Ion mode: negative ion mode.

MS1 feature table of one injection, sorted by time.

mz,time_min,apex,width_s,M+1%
113.926,14.88,1.6e1,6,-
451.323,14.90,2.0e1,5,-
208.823,14.90,1.5e1,3,-
903.665,14.90,1.3e1,6,-
183.849,14.90,8.1e0,6,-
162.840,14.91,1.7e1,4,-
485.280,14.92,4.0e1,9,-
481.328,14.92,1.8e1,4,-
467.326,14.92,1.6e1,6,-
264.171,14.92,1.3e1,5,-
199.846,14.93,3.0e1,3,-
293.175,14.96,1.9e1,7,-
176.827,14.96,1.6e1,6,-
101.926,14.96,1.5e1,5,-
725.497,14.96,9.7e0,4,-
717.506,14.96,6.2e0,4,-
113.929,14.97,1.7e1,8,-
670.498,14.97,1.3e1,4,-
117.922,14.98,3.6e1,6,-
113.925,14.98,1.7e1,5,-
314.738,14.98,1.3e1,2,-
437.326,14.98,1.2e1,6,-
321.219,14.98,1.2e1,6,-
136.887,15.00,4.0e1,7,-
901.666,15.01,1.9e1,11,-
161.864,15.01,9.9e0,5,-
711.493,15.02,2.4e1,4,-
713.166,15.02,1.7e1,5,-
681.504,15.02,9.1e0,8,-
887.688,15.03,2.5e1,4,-
159.869,15.03,1.4e1,5,-
683.498,15.04,2.4e1,6,-
144.917,15.04,2.2e1,5,-
670.484,15.04,2.0e1,4,-
684.470,15.04,1.7e1,5,-
568.950,15.04,9.1e0,4,-
102.934,15.04,1.7e1,8,-
160.843,15.05,2.5e1,14,-
264.163,15.05,1.6e1,5,-
904.693,15.05,7.1e0,4,-
451.330,15.06,2.8e1,4,-
234.816,15.06,2.2e1,4,-
272.785,15.06,1.4e1,4,-
137.009,15.06,9.1e0,6,-
208.822,15.09,2.8e1,9,-
210.818,15.09,2.2e1,5,-
101.927,15.09,2.2e1,5,-
195.809,15.09,2.1e1,5,-
314.741,15.09,1.7e1,5,-
168.838,15.10,6.0e1,5,-
486.273,15.10,1.7e1,8,-
467.322,15.10,1.7e1,4,-
184.857,15.10,9.2e0,3,-
263.163,15.11,6.3e1,22,-
200.854,15.11,3.7e1,4,-
162.840,15.11,2.5e1,13,-
112.982,15.11,2.4e1,11,-
699.493,15.11,2.2e1,7,-
135.895,15.11,1.0e1,3,-
627.417,15.11,1.0e1,5,-
437.329,15.11,9.5e0,4,-
903.699,15.12,1.8e1,4,-
465.331,15.13,2.9e1,4,-
208.825,15.13,2.9e1,9,-
127.868,15.13,1.0e1,5,-
325.183,15.14,2.5e1,9,-
163.864,15.14,9.5e0,5,-
136.887,15.15,4.9e1,5,-
669.505,15.15,4.2e1,6,-
713.163,15.15,1.6e1,4,-
637.144,15.15,8.1e0,4,-
199.850,15.16,5.3e1,15,-
684.504,15.16,2.0e1,6,-
306.743,15.16,1.2e1,5,-
184.859,15.16,1.1e1,4,-
125.928,15.17,2.4e1,13,-
160.839,15.17,2.2e1,7,-
168.835,15.18,5.5e1,9,-
485.281,15.19,5.1e1,10,-
637.151,15.19,1.2e1,4,-
308.749,15.20,2.7e1,8,-
113.925,15.20,2.2e1,20,-
195.815,15.20,2.1e1,5,-
114.935,15.22,2.5e1,16,-
118.926,15.23,2.6e1,11,-
102.942,15.23,1.7e1,5,-
900.700,15.23,8.1e0,6,-
451.332,15.24,2.5e1,5,-
925.229,15.24,1.8e1,13,-
465.342,15.25,1.8e1,3,-
101.927,15.25,1.8e1,4,-
888.689,15.26,2.7e1,5,-
713.182,15.26,2.4e1,6,-
492.103,15.26,2.9e1,9,-
902.661,15.27,2.7e1,3,-
174.827,15.28,3.0e1,8,-
125.925,15.28,3.0e1,11,-
101.931,15.28,2.5e1,4,-
293.182,15.29,3.0e1,5,-
698.513,15.29,1.3e1,3,-
168.839,15.30,3.6e1,7,-
234.811,15.30,1.6e1,4,-
199.802,15.31,1.9e1,8,-
569.393,15.31,1.8e1,5,-
274.781,15.31,1.6e1,4,-
153.871,15.31,9.1e0,8,-
887.684,15.31,4.0e1,4,-
118.901,15.31,1.5e1,12,-
112.986,15.32,2.9e1,7,-
1001.276,15.32,9.1e0,7,-
669.489,15.33,4.2e1,7,-
479.372,15.33,3.6e1,4,-
465.320,15.33,2.5e1,4,-
425.270,15.34,2.4e1,7,-
218.818,15.34,1.4e1,4,-
494.102,15.35,3.5e1,16,-
197.805,15.35,3.1e1,5,-
458.312,15.35,2.3e1,5,-
174.863,15.35,1.6e1,5,-
655.482,15.35,1.1e1,4,-
283.778,15.36,1.3e1,5,-
494.093,15.37,3.2e1,6,-
451.324,15.37,2.7e1,11,-
406.267,15.37,2.5e1,10,-
481.323,15.37,2.0e1,4,-
669.499,15.38,4.0e1,10,-
479.361,15.38,3.8e1,4,34
697.488,15.38,3.0e1,5,-
888.690,15.38,3.0e1,4,-
321.220,15.38,1.9e1,4,-
485.279,15.39,4.8e1,5,-
1122.867,15.39,1.0e1,4,-
200.853,15.40,4.7e1,13,-
164.841,15.40,1.6e1,3,-
172.831,15.41,3.9e1,9,-
168.836,15.41,2.9e1,3,-
264.167,15.41,2.0e1,2,-
367.223,15.41,1.9e1,5,-
210.820,15.41,1.7e1,4,-
174.865,15.41,1.2e1,7,-
216.852,15.42,3.3e1,7,-
197.808,15.42,2.7e1,4,-
599.428,15.42,2.1e1,5,-
407.264,15.42,1.5e1,4,-
561.465,15.42,9.6e0,4,-
496.094,15.42,9.1e0,3,-
628.435,15.44,4.5e1,5,-
495.322,15.44,2.2e1,3,-
308.747,15.45,2.6e1,7,-
486.277,15.45,1.5e1,3,-
887.674,15.46,4.6e1,9,58
481.323,15.46,3.2e1,4,-
168.838,15.46,3.2e1,6,-
495.317,15.46,2.2e1,6,-
160.836,15.46,2.1e1,6,-
1105.804,15.46,1.6e1,5,-
699.519,15.47,3.1e1,4,-
112.983,15.48,3.3e1,12,-
395.256,15.48,3.1e1,5,-
667.502,15.48,2.7e1,2,-
153.867,15.48,1.5e1,9,-
437.315,15.48,1.0e1,3,-
901.678,15.48,5.0e1,12,-
492.101,15.48,4.4e1,11,19
118.924,15.48,1.9e1,4,-
494.110,15.49,3.3e1,3,-
174.826,15.49,1.3e1,6,-
206.824,15.49,1.1e1,5,-
283.778,15.49,1.0e1,3,-
114.934,15.50,2.6e1,17,-
125.925,15.50,2.5e1,4,-
118.900,15.50,1.7e1,7,-
467.317,15.51,2.6e1,4,-
699.499,15.51,2.2e1,6,-
208.819,15.51,2.2e1,6,-
457.309,15.52,1.6e1,8,-
293.175,15.53,3.6e1,14,-
101.932,15.53,2.7e1,6,-
221.836,15.53,1.5e1,4,-
714.189,15.53,1.6e1,3,-
135.897,15.53,1.2e1,6,-
263.160,15.54,5.7e1,11,-
200.856,15.54,5.4e1,3,-
492.113,15.54,4.7e1,4,-
170.831,15.54,3.7e1,7,-
479.368,15.54,2.4e1,5,-
164.839,15.54,1.6e1,8,-
537.323,15.54,1.1e1,3,-
341.714,15.54,1.1e1,4,-
684.507,15.55,3.5e1,6,-
713.177,15.56,2.5e1,17,-
1133.815,15.56,1.6e1,4,-
471.335,15.57,2.4e1,5,-
168.833,15.57,2.1e1,10,-
465.324,15.58,3.9e1,11,-
234.815,15.58,1.7e1,8,-
1105.779,15.58,1.2e1,5,-
200.853,15.59,4.9e1,5,-
1064.775,15.59,8.8e0,4,-
199.849,15.60,6.4e1,23,-
492.107,15.60,4.7e1,3,-
216.852,15.60,3.3e1,3,-
118.930,15.60,2.6e1,4,-
114.934,15.60,2.4e1,9,-
174.829,15.60,1.7e1,7,-
846.588,15.61,2.1e1,5,-
167.862,15.61,8.9e0,4,-
274.782,15.62,1.3e1,8,-
135.894,15.62,1.0e1,3,-
585.352,15.63,9.1e0,8,-
382.283,15.64,2.3e1,3,-
439.267,15.64,1.1e1,4,-
125.930,15.64,2.9e1,2,-
667.507,15.64,2.8e1,4,-
495.105,15.64,2.0e1,3,-
466.339,15.64,1.9e1,11,-
669.492,15.65,4.1e1,6,-
197.809,15.65,3.6e1,3,-
467.308,15.66,2.9e1,5,-
144.920,15.66,2.4e1,5,-
437.335,15.66,2.0e1,6,-
499.378,15.66,1.1e1,2,-
127.873,15.66,9.1e0,6,-
685.516,15.67,2.4e1,5,-
492.102,15.68,6.1e1,5,-
216.848,15.68,2.9e1,4,-
219.840,15.68,2.4e1,10,-
210.821,15.68,2.0e1,2,-
668.517,15.68,1.7e1,3,-
293.179,15.70,3.3e1,12,-
172.832,15.70,2.6e1,7,-
925.215,15.70,2.4e1,5,-
306.751,15.70,1.6e1,4,-
155.862,15.70,1.0e1,4,-
202.851,15.70,9.1e0,4,-
465.333,15.71,5.3e1,15,-
481.335,15.71,3.8e1,5,-
656.480,15.71,1.2e1,2,-
283.777,15.71,1.0e1,6,-
627.434,15.72,6.3e1,8,-
101.931,15.72,3.4e1,31,-
471.324,15.72,2.0e1,4,-
457.293,15.72,9.8e0,4,-
241.790,15.73,1.0e1,6,-
195.809,15.74,4.1e1,5,-
481.325,15.74,3.9e1,5,-
915.667,15.74,2.5e1,6,-
667.514,15.74,2.4e1,5,-
234.819,15.74,2.2e1,8,-
197.811,15.75,4.6e1,4,-
846.613,15.75,2.7e1,5,-
172.835,15.75,1.9e1,3,-
306.744,15.75,1.5e1,4,-
903.681,15.75,5.7e1,4,-
406.268,15.75,2.5e1,3,-
153.869,15.75,1.4e1,3,-
637.127,15.75,1.2e1,6,-
272.789,15.75,1.0e1,4,-
467.316,15.76,3.9e1,6,-
899.688,15.76,1.9e1,4,-
510.321,15.76,1.4e1,4,-
668.486,15.76,9.8e0,5,-
670.515,15.77,2.9e1,3,-
216.847,15.78,2.5e1,4,-
1106.797,15.78,2.1e1,6,-
184.861,15.78,2.0e1,11,-
451.324,15.79,3.6e1,4,-
199.804,15.79,3.4e1,18,-
697.484,15.79,3.1e1,4,-
483.343,15.79,2.1e1,5,-
321.216,15.79,1.7e1,10,-
889.674,15.79,1.7e1,7,-
482.330,15.79,1.7e1,4,-
170.836,15.80,2.1e1,4,-
628.436,15.80,1.9e1,6,-
845.607,15.81,4.6e1,9,-
132.865,15.81,1.7e1,12,-
125.903,15.81,1.2e1,5,-
925.228,15.81,2.6e1,3,-
234.816,15.81,2.5e1,3,-
216.854,15.81,2.3e1,8,-
395.262,15.81,1.8e1,5,-
384.169,15.81,1.6e1,3,-
355.153,15.82,4.6e1,7,-
1133.825,15.82,2.3e1,4,-
325.182,15.82,1.7e1,7,-
700.520,15.82,1.4e1,5,-
172.829,15.82,1.4e1,9,-
438.347,15.82,7.1e0,6,-
613.400,15.83,3.3e1,5,-
144.922,15.83,3.0e1,10,-
406.266,15.83,2.4e1,9,-
714.179,15.83,1.5e1,6,-
409.273,15.84,6.2e1,4,-
904.687,15.84,3.4e1,13,44
572.438,15.84,2.8e1,5,-
493.114,15.84,2.7e1,5,-
118.924,15.84,1.9e1,7,-
471.327,15.84,1.7e1,3,-
711.571,15.84,1.4e1,8,-
219.844,15.85,3.7e1,7,-
697.499,15.85,3.5e1,6,-
496.095,15.85,2.5e1,5,-
114.932,15.85,1.8e1,6,-
449.338,15.85,1.3e1,5,-
456.117,15.85,1.1e1,4,-
221.843,15.86,2.7e1,7,-
153.868,15.86,2.3e1,10,-
118.898,15.86,1.4e1,7,-
685.499,15.86,4.4e1,2,-
900.693,15.86,1.2e1,5,-
1105.829,15.87,2.4e1,4,-
218.820,15.87,1.6e1,4,-
410.277,15.87,1.6e1,7,-
127.871,15.87,1.3e1,5,-
719.492,15.87,1.1e1,7,-
658.462,15.87,1.1e1,4,-
701.505,15.88,5.0e1,11,-
102.933,15.88,1.3e1,7,-
572.424,15.89,3.1e1,8,-
395.250,15.89,2.0e1,6,-
236.815,15.89,1.2e1,8,-
845.611,15.90,5.6e1,6,-
846.604,15.90,4.0e1,5,-
713.170,15.90,2.6e1,4,-
479.362,15.90,2.3e1,4,-
293.180,15.90,2.2e1,4,-
698.495,15.90,2.1e1,6,-
306.746,15.90,1.6e1,4,-
709.535,15.90,1.5e1,3,-
234.817,15.91,2.8e1,5,-
201.845,15.91,2.3e1,4,-
264.164,15.91,1.5e1,10,-
831.604,15.91,4.2e1,4,-
1136.800,15.91,9.1e0,8,-
112.984,15.92,5.3e1,27,-
734.487,15.92,1.3e1,4,-
101.934,15.93,3.3e1,8,-
686.516,15.93,2.2e1,5,-
509.334,15.93,1.9e1,6,-
118.928,15.93,1.4e1,5,-
818.597,15.93,1.1e1,2,-
465.341,15.94,4.9e1,4,47
925.226,15.94,2.8e1,5,-
873.666,15.94,2.0e1,6,-
1027.556,15.94,1.9e1,4,-
991.723,15.94,8.1e0,3,-
451.324,15.95,5.6e1,4,-
199.803,15.95,4.8e1,10,-
567.238,15.95,1.7e1,7,-
569.363,15.95,1.6e1,2,-
671.510,15.96,2.4e1,4,-
698.518,15.96,2.4e1,4,-
482.327,15.96,1.9e1,7,-
608.203,15.96,1.7e1,5,-
527.425,15.96,1.4e1,5,-
789.516,15.96,1.3e1,3,-
494.108,15.97,2.7e1,4,-
499.368,15.97,2.7e1,4,-
713.504,15.97,2.4e1,4,-
817.603,15.97,1.9e1,7,-
143.862,15.97,7.1e0,6,-
1105.816,15.97,3.1e1,9,-
407.259,15.97,1.8e1,4,-
308.751,15.97,1.8e1,5,-
102.935,15.97,1.3e1,5,-
493.111,15.97,1.1e1,4,-
117.924,15.98,5.7e1,34,-
831.624,15.98,3.3e1,4,-
555.409,15.98,2.7e1,6,-
144.918,15.98,2.4e1,6,-
494.108,15.99,2.7e1,4,-
1026.532,15.99,1.7e1,5,-
797.388,15.99,8.6e0,6,-
485.280,16.00,4.9e1,17,-
919.663,16.00,1.1e1,7,-
846.617,16.01,6.3e1,3,-
454.340,16.01,2.1e1,5,-
410.284,16.01,2.0e1,2,-
241.797,16.01,1.6e1,8,-
695.549,16.01,1.3e1,3,-
155.864,16.01,1.1e1,5,-
495.326,16.02,3.8e1,7,-
905.667,16.02,1.9e1,2,-
658.508,16.02,1.6e1,3,-
151.877,16.02,1.3e1,7,-
406.264,16.02,2.8e1,3,-
712.533,16.03,1.8e1,5,-
144.922,16.04,3.9e1,19,-
125.875,16.04,2.1e1,11,-
201.798,16.04,1.4e1,3,-
1029.556,16.04,1.2e1,3,-
409.270,16.05,6.3e1,7,40
199.848,16.05,6.1e1,8,-
219.842,16.05,3.7e1,9,-
293.176,16.05,2.7e1,14,-
521.323,16.05,2.6e1,3,-
1119.829,16.05,1.8e1,4,-
543.451,16.05,1.3e1,3,-
221.841,16.06,3.4e1,15,-
